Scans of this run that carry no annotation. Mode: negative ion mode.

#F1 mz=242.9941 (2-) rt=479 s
[
79.957 (362)
80.965 (66)
142.001 (82)
155.989 (86)
185.015 (102)
197.987 (212)
203.965 (102)
205.962 (347)
208.007 (255)
218.976 (373)
219.979 (151)
220.973 (999)
221.977 (71)
237.021 (425)
238.025 (92)
242.994 (103)
252.021 (648)
253.024 (175)
]

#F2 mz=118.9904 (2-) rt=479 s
[
52.468 (18)
73.029 (24)
76.970 (208)
81.251 (16)
83.014 (136)
94.980 (41)
97.144 (18)
99.926 (19)
101.924 (331)
101.930 (44)
103.805 (19)
105.582 (20)
117.002 (20)
118.990 (999)
122.139 (22)
124.086 (20)
]

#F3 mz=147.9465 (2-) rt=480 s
[
103.957 (999)
147.947 (69)
]

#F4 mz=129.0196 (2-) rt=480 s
[
85.029 (999)
85.066 (23)
129.019 (101)
]

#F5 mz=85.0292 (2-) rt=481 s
[
68.956 (8)
85.029 (999)
]

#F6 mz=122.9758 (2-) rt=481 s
[
64.970 (23)
79.957 (549)
94.981 (497)
122.976 (999)
]

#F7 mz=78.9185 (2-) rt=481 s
[
63.962 (43)
78.919 (999)
]

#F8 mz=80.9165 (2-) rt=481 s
[
80.917 (999)
80.965 (15)
]

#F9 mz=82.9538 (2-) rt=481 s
[
66.959 (43)
82.954 (999)
]

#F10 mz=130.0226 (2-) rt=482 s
[
68.998 (41)
85.029 (243)
86.033 (999)
130.023 (140)
]

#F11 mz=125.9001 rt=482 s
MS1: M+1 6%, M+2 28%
[
56.980 (17)
57.975 (12)
125.900 (999)
]

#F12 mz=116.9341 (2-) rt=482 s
[
99.926 (999)
]

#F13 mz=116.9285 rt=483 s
[
73.029 (5)
99.926 (112)
116.929 (999)
]

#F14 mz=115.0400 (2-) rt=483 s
[
71.013 (67)
71.050 (955)
97.029 (127)
97.931 (132)
115.040 (999)
]

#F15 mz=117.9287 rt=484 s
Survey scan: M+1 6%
[
100.926 (107)
117.929 (999)
]

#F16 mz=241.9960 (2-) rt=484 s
[
79.957 (266)
80.965 (36)
140.003 (97)
155.015 (33)
155.988 (58)
185.015 (79)
197.987 (166)
203.965 (342)
204.969 (35)
208.007 (168)
218.976 (999)
219.980 (74)
222.983 (24)
236.014 (29)
237.021 (291)
241.996 (126)
252.021 (591)
253.025 (78)
]

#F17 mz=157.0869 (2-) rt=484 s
[
59.013 (26)
111.081 (80)
112.923 (114)
113.061 (34)
113.097 (114)
139.077 (47)
157.087 (999)
]

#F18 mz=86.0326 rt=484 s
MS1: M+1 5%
[
61.963 (22)
65.063 (19)
67.073 (21)
86.033 (999)
]

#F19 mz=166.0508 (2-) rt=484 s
[
79.957 (999)
80.965 (251)
100.040 (57)
102.056 (236)
106.981 (585)
108.045 (379)
124.007 (274)
136.040 (64)
138.056 (942)
166.051 (805)
]

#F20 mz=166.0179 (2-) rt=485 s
[
58.029 (5)
79.957 (112)
80.965 (27)
100.040 (6)
102.056 (25)
106.981 (73)
108.045 (49)
124.007 (35)
136.041 (10)
138.056 (120)
166.018 (999)
]

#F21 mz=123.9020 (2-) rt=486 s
[
79.957 (16)
123.902 (999)
]

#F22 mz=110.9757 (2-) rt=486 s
[
79.957 (95)
80.965 (14)
95.934 (8)
95.952 (20)
98.292 (7)
110.976 (999)
]

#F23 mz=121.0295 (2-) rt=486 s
[
92.027 (16)
121.029 (999)
]

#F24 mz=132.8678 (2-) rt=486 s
[
73.029 (5)
75.008 (9)
132.868 (999)
135.615 (5)
]

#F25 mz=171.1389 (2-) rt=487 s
[
59.013 (71)
71.050 (75)
96.960 (102)
99.081 (44)
125.097 (62)
127.076 (44)
127.113 (401)
153.092 (77)
171.139 (999)
]

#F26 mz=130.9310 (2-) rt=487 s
[
68.998 (26)
73.029 (45)
75.008 (154)
85.029 (92)
85.066 (203)
87.045 (777)
113.024 (54)
113.061 (54)
130.931 (999)
]

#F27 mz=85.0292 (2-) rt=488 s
[
68.956 (9)
75.356 (5)
85.029 (999)
103.045 (5)
]

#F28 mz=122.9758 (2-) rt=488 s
[
64.970 (22)
79.957 (554)
94.981 (497)
122.976 (999)
]

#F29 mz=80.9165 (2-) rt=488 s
[
80.917 (999)
80.965 (30)
]

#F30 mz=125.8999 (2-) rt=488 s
[
56.980 (15)
57.975 (11)
125.900 (999)
]

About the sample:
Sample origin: Mus musculus
Mass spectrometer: Thermo Exactive Plus Orbitrap
Time: 9 h
Method: HILIC, negative mode
Material: bone marrow-derived macrophages
Treatment: cystine starvation plus LPS
Genotype: wild type
Run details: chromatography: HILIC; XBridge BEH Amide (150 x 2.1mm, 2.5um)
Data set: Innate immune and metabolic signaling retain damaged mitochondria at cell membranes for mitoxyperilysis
